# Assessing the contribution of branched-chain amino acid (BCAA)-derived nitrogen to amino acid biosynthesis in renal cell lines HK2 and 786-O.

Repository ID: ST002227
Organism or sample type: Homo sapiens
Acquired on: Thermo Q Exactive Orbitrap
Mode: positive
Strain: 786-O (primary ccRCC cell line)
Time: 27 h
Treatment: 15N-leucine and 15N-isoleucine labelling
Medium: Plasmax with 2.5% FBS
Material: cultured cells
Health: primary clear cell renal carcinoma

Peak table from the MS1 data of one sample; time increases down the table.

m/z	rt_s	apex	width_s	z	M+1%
281.294	193	5.1e5	29	1	19
180.044	193	1.8e5	52	-	-
86.096	193	1.5e5	25	-	-
164.066	193	1.3e5	89	-	-
144.065	193	1.0e5	28	-	-
340.880	194	8.2e4	26	-	-
114.055	196	5.1e5	8	-	-
316.187	196	9.6e4	25	-	-
348.027	196	8.1e4	70	-	-
345.085	197	2.3e5	21	-	-
244.262	197	9.1e4	23	-	-
98.984	198	6.8e5	34	-	-
115.051	198	1.6e5	8	-	-
191.127	198	7.8e4	23	-	-
226.068	198	7.8e4	9	-	-
137.058	200	4.0e5	9	-	-
141.065	200	2.2e5	21	-	-
96.044	200	1.9e5	12	-	-
260.148	200	1.7e5	14	-	-
138.054	200	9.0e4	14	-	-
114.061	201	3.2e5	8	-	-
126.066	201	1.1e5	12	-	-
186.075	201	9.2e4	12	-	-
218.102	201	9.0e4	32	-	-
114.055	203	5.5e5	14	-	-
114.033	203	2.5e5	14	-	-
115.051	203	1.7e5	5	-	-
114.058	203	1.7e5	18	-	-
142.116	203	1.1e5	16	-	-
144.927	203	1.1e5	41	-	-
136.021	205	5.9e5	25	-	-
177.074	205	5.4e5	14	-	-
228.121	205	1.8e5	14	-	-
114.081	205	1.4e5	13	-	-
139.050	205	1.2e5	8	-	-
261.241	205	8.8e4	21	-	-
249.106	206	7.9e5	10	1	12
152.021	206	3.3e5	15	-	-
325.153	206	3.1e5	21	-	-
218.147	206	1.8e5	13	-	-
217.014	206	1.6e5	13	-	-
176.091	206	1.2e5	39	-	-
218.124	206	8.5e4	10	-	-
352.196	207	3.6e5	13	-	-
218.149	207	2.4e5	13	-	-
155.092	207	1.6e5	12	-	-
442.062	207	1.6e5	13	-	-
86.071	207	1.5e5	13	-	-
440.065	207	1.4e5	10	-	-
219.136	207	1.3e5	14	-	-
333.175	207	1.1e5	10	-	-
219.012	207	1.1e5	9	-	-
218.173	207	8.8e4	10	-	-
100.112	209	9.8e5	5	-	-
218.169	209	1.2e5	6	-	-
158.117	209	1.0e5	18	-	-
85.027	209	8.4e4	14	-	-
114.071	210	2.7e5	15	-	-
242.157	210	2.2e5	181	-	-
114.073	210	1.4e5	14	-	-
144.138	210	1.1e5	22	-	-
137.068	210	1.1e5	6	-	-
202.921	210	1.0e5	31	-	-
115.086	210	8.5e4	8	-	-
469.391	210	8.1e4	14	-	-
229.154	211	4.4e5	15	-	-
147.983	211	2.1e5	187	-	-
356.278	211	8.1e4	8	-	-
313.189	211	7.8e4	31	-	-
147.114	212	1.1e5	10	-	-
208.063	212	9.1e4	8	-	-
263.109	214	1.1e5	12	-	-
300.288	214	9.6e4	17	-	-
302.304	214	9.0e4	17	-	-
166.077	215	1.9e5	9	-	-
321.297	215	1.1e5	27	-	-
98.984	216	6.4e5	5	-	-
131.049	216	2.7e5	6	-	-
139.050	216	1.1e5	23	-	-
237.086	216	1.1e5	10	-	-
158.092	216	1.0e5	10	-	-
91.054	216	8.8e4	17	-	-
120.075	216	7.7e4	5	-	-
166.078	218	2.5e5	8	-	-
213.093	218	1.3e5	32	-	-
212.127	218	1.1e5	28	-	-
120.094	218	9.7e4	8	-	-
145.097	218	7.8e4	39	-	-
190.086	219	3.3e5	13	-	-
144.080	219	3.1e5	13	-	-
107.049	219	2.2e5	10	-	-
212.105	219	1.6e5	26	-	-
212.104	219	1.5e5	58	-	-
173.066	219	8.2e4	12	-	-
207.112	220	7.5e5	13	1	13
276.179	220	4.7e5	17	-	-
118.065	220	4.3e5	14	1	14
131.049	220	3.6e5	8	-	-
149.059	220	3.3e5	12	-	-
250.042	220	2.8e5	15	1	23
